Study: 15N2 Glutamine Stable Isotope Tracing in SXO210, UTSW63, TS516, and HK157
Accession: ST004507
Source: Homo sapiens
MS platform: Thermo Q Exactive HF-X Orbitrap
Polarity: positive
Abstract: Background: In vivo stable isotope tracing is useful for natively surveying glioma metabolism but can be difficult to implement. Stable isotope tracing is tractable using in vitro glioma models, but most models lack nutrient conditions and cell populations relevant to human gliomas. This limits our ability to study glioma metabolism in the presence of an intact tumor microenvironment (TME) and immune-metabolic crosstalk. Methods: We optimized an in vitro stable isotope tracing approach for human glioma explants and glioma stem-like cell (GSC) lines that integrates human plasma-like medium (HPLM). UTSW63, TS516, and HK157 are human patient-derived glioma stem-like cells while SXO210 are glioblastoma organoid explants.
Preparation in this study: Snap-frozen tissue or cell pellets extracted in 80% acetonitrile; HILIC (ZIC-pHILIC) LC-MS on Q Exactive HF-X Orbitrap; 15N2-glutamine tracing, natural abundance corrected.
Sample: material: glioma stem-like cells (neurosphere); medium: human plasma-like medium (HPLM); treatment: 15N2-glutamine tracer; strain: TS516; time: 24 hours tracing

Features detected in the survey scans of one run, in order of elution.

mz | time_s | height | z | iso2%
519.099 | 527 | 6.4e4 | - | -
367.990 | 527 | 5.5e4 | - | -
677.065 | 527 | 5.1e4 | - | -
647.090 | 527 | 5.0e4 | - | -
100.112 | 527 | 4.8e4 | - | -
197.053 | 527 | 4.7e4 | - | -
633.102 | 527 | 4.5e4 | - | -
760.581 | 527 | 4.3e4 | - | -
422.957 | 527 | 4.2e4 | - | -
405.198 | 527 | 4.0e4 | - | -
518.011 | 527 | 3.9e4 | - | -
582.059 | 527 | 3.2e4 | - | -
79.263 | 527 | 2.6e4 | - | -
558.033 | 527 | 2.4e4 | - | -
91.054 | 529 | 1.7e5 | - | -
176.091 | 529 | 9.7e4 | - | -
273.948 | 529 | 7.5e4 | - | -
85.041 | 529 | 6.4e4 | - | -
212.100 | 529 | 2.8e4 | - | -
672.941 | 529 | 2.8e4 | - | -
715.022 | 529 | 2.6e4 | - | -
251.966 | 530 | 1.2e5 | - | -
158.044 | 530 | 7.7e4 | - | -
514.083 | 530 | 7.2e4 | - | -
258.971 | 530 | 5.9e4 | - | -
433.022 | 530 | 5.9e4 | - | -
106.065 | 530 | 5.1e4 | - | -
184.063 | 530 | 4.7e4 | - | -
262.150 | 530 | 4.4e4 | - | -
596.004 | 530 | 4.2e4 | - | -
650.128 | 530 | 4.1e4 | - | -
316.949 | 530 | 4.0e4 | - | -
380.063 | 530 | 2.4e4 | - | -
264.120 | 531 | 3.1e5 | - | -
176.055 | 531 | 2.7e5 | - | -
361.018 | 531 | 2.7e5 | 1 | -
221.015 | 531 | 2.6e5 | - | -
171.112 | 531 | 2.3e5 | - | -
88.050 | 531 | 1.7e5 | - | -
236.989 | 531 | 1.5e5 | - | -
257.974 | 531 | 1.3e5 | - | -
177.052 | 531 | 1.0e5 | - | -
574.022 | 531 | 7.9e4 | - | -
560.077 | 531 | 7.8e4 | - | -
536.066 | 531 | 7.3e4 | - | -
539.121 | 531 | 7.3e4 | - | -
232.140 | 531 | 4.7e4 | - | -
558.048 | 531 | 4.4e4 | - | -
242.998 | 531 | 4.4e4 | - | -
663.070 | 531 | 4.3e4 | - | -
492.103 | 531 | 3.9e4 | - | -
262.110 | 531 | 3.8e4 | - | -
338.341 | 531 | 2.5e4 | - | -
174.033 | 531 | 2.2e4 | - | -
304.160 | 532 | 1.4e5 | - | -
362.997 | 532 | 1.3e5 | - | -
276.154 | 532 | 1.2e5 | - | -
242.000 | 532 | 1.0e5 | - | -
370.002 | 532 | 8.4e4 | - | -
385.976 | 532 | 7.5e4 | - | -
561.103 | 532 | 5.0e4 | - | -
212.042 | 532 | 5.0e4 | - | -
641.089 | 532 | 4.4e4 | - | -
72.044 | 532 | 4.3e4 | - | -
262.139 | 532 | 4.3e4 | - | -
671.058 | 532 | 4.1e4 | - | -
119.081 | 532 | 3.7e4 | - | -
434.018 | 532 | 3.1e4 | - | -
223.011 | 532 | 2.9e4 | - | -
135.041 | 532 | 2.9e4 | - | -
332.067 | 532 | 2.6e4 | - | -
348.021 | 533 | 2.6e5 | - | -
262.027 | 533 | 2.3e5 | - | -
91.054 | 533 | 1.5e5 | - | -
384.979 | 533 | 1.3e5 | - | -
369.006 | 533 | 1.3e5 | - | -
357.054 | 533 | 1.1e5 | - | -
224.845 | 533 | 9.0e4 | - | -
214.090 | 533 | 8.4e4 | - | -
198.088 | 533 | 7.3e4 | - | -
363.995 | 533 | 6.9e4 | - | -
162.076 | 533 | 6.5e4 | - | -
373.028 | 533 | 5.9e4 | - | -
379.036 | 533 | 4.5e4 | - | -
267.038 | 534 | 2.1e5 | - | -
283.011 | 534 | 1.5e5 | - | -
392.966 | 534 | 1.2e5 | - | -
327.036 | 534 | 1.2e5 | - | -
289.019 | 534 | 6.4e4 | - | -
243.037 | 534 | 5.7e4 | - | -
179.048 | 534 | 3.6e4 | - | -
122.096 | 534 | 3.4e4 | - | -
386.973 | 534 | 2.9e4 | - | -
299.061 | 534 | 2.6e4 | - | -
205.047 | 534 | 2.5e4 | - | -
246.053 | 535 | 1.8e5 | - | -
139.051 | 535 | 1.5e5 | - | -
447.066 | 535 | 1.1e5 | - | -
448.063 | 535 | 8.0e4 | - | -
449.060 | 535 | 4.5e4 | - | -
